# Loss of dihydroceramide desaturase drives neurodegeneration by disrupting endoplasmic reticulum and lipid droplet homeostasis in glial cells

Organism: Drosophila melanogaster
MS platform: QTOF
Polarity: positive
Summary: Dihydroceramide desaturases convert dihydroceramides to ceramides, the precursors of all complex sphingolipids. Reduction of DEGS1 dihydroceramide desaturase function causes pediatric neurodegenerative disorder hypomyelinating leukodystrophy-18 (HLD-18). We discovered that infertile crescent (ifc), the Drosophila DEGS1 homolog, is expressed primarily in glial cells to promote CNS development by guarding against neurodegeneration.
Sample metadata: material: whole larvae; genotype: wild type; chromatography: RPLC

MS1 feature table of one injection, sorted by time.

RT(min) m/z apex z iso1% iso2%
16.19 1182.329 2.9e3 2 148 -
16.19 1201.819 2.0e3 2 110 -
16.19 1607.100 1.9e3 - - -
16.19 398.763 1.6e3 - - -
16.19 789.041 1.5e3 - - -
16.20 568.457 4.7e3 1 32 -
16.20 879.523 2.0e3 - - -
16.20 1568.594 1.8e3 - - -
16.20 843.524 1.6e3 - - -
16.20 1219.806 1.5e3 - - -
16.21 1193.326 2.8e3 - - -
16.21 1227.819 2.1e3 2 86 -
16.21 1581.099 1.8e3 - - -
16.21 804.049 1.5e3 - - -
16.21 118.123 1.5e3 - - -
16.21 186.221 1.4e3 - - -
16.22 763.583 4.9e3 - - -
16.22 658.524 2.5e3 1 41 -
16.22 520.509 1.9e3 - - -
16.22 1581.603 1.5e3 - - -
16.23 603.534 8.4e3 - - -
16.23 863.563 3.6e3 - - -
16.23 881.595 3.0e3 - - -
16.23 885.544 2.0e3 1 55 -
16.23 802.605 1.7e3 - - -
16.23 1419.089 1.7e3 1 105 -
16.23 1224.813 1.3e3 - - -
16.24 1490.594 1.9e3 - - -
16.24 827.546 1.7e3 - - -
16.24 718.538 1.5e3 - - -
16.24 457.461 1.4e3 - - -
16.24 967.485 1.4e3 - - -
16.25 818.627 2.4e3 - - -
16.25 764.555 1.6e3 - - -
16.25 683.510 7.1e3 1 49 -
16.25 887.670 4.1e3 1 57 -
16.26 1202.823 1.7e3 - - -
16.27 817.625 7.7e3 - - -
16.27 900.501 1.9e3 1 57 -
16.27 841.513 1.5e3 - - -
